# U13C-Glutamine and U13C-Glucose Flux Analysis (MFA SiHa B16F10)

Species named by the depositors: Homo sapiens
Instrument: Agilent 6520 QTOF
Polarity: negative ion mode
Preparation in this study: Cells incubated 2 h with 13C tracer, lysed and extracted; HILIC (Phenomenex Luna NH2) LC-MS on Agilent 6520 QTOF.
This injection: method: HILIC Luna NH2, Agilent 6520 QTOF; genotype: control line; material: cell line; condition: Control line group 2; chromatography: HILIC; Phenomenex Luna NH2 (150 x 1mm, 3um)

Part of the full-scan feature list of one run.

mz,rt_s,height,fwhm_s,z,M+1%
216.066,565,6.4e3,37,1,18
223.047,567,6.3e3,88,-,-
145.059,568,1.2e4,67,-,-
215.032,572,3.8e3,57,-,-
345.088,576,6.8e3,114,-,-
788.544,578,4.5e4,48,1,48
791.555,579,5.6e3,52,-,-
388.130,582,3.8e3,76,-,-
204.064,592,4.9e3,56,-,-
331.102,592,3.8e3,88,-,-
367.242,594,5.1e3,126,-,-
202.052,599,9.6e3,33,1,16
329.092,599,4.0e3,90,-,-
205.062,600,1.3e4,38,1,8
957.970,609,1.5e4,59,-,-
210.931,612,3.8e3,62,-,-
261.055,613,8.0e3,109,-,-
258.920,616,1.6e4,56,-,-
312.907,617,5.4e3,60,1,29
257.924,617,4.0e3,23,-,-
330.919,618,8.4e3,51,1,29
955.972,620,3.8e4,59,1,22
208.933,620,7.1e3,69,-,-
154.062,622,1.3e5,31,1,8
273.986,623,9.4e3,17,-,-
269.978,624,4.3e3,17,-,-
305.010,624,4.1e3,6,-,-
271.993,624,3.8e3,19,-,-
224.022,625,2.1e4,9,1,13
227.032,625,1.4e4,9,1,7
270.975,625,6.8e3,13,-,-
302.000,625,5.6e3,9,1,15
151.999,625,4.0e3,6,-,-
181.050,626,1.1e4,12,1,14
214.045,626,8.4e3,37,-,-
221.012,626,7.7e3,10,1,21
322.077,627,3.8e4,13,1,16
321.081,627,9.0e3,12,-,-
319.130,627,6.9e3,9,1,12
316.120,627,5.0e3,9,-,-
88.041,627,4.7e3,15,-,-
291.996,627,4.0e3,19,-,-
152.883,628,5.2e3,21,-,-
210.841,629,3.9e3,18,-,-
190.051,630,8.1e4,9,1,6
193.061,630,5.4e4,8,-,-
187.041,630,3.1e4,8,1,11
268.800,630,2.1e4,18,-,-
192.063,630,1.7e4,9,-,-
266.803,630,1.3e4,18,-,-
212.020,630,1.1e4,20,-,-
92.928,630,1.0e4,22,-,-
118.033,630,5.6e3,5,-,-
272.795,630,4.3e3,18,-,-
218.103,631,3.7e5,13,1,10
189.049,631,2.8e4,11,-,-
254.079,631,2.5e4,13,1,13
146.081,631,1.6e4,14,1,9
270.797,631,1.3e4,17,-,-
186.044,631,7.1e3,9,-,-
94.925,631,6.8e3,23,-,-
502.631,631,6.3e3,14,-,-
444.673,631,5.7e3,16,-,-
442.675,631,5.5e3,14,-,-
562.587,631,5.4e3,14,-,-
150.886,631,5.2e3,20,-,-
504.628,631,4.8e3,15,-,-
500.634,631,4.7e3,15,-,-
558.593,631,4.2e3,13,-,-
276.061,632,8.1e3,13,-,-
560.589,632,6.1e3,14,-,-
326.759,632,5.8e3,17,-,-
328.756,632,4.9e3,17,-,-
446.670,632,3.8e3,15,-,-
149.993,635,1.2e4,16,-,-
146.983,635,7.8e3,14,1,9
437.213,636,9.8e3,7,-,-
128.035,637,1.2e4,22,-,-
171.027,637,8.0e3,18,1,12
151.992,637,3.9e3,15,-,-
174.037,638,1.2e4,20,-,-
300.107,640,5.5e3,14,-,-
304.106,640,4.9e3,6,-,-
204.048,641,1.2e4,11,-,-
207.064,641,1.1e4,15,-,-
92.035,641,8.5e3,8,-,-
89.025,641,7.1e3,8,-,-
301.098,641,4.2e3,6,-,-
201.038,641,3.9e3,11,-,-
441.131,644,4.7e3,15,1,39
118.970,645,4.8e3,31,-,-
116.973,648,1.4e4,31,-,-
210.038,648,3.9e3,17,-,-
444.981,649,5.9e3,86,-,-
362.978,650,7.1e3,79,-,-
422.991,650,3.9e3,11,1,23
236.066,652,4.2e3,37,-,-
146.035,652,4.1e3,6,-,-
280.974,653,4.6e3,79,-,-
271.098,654,7.0e3,73,-,-
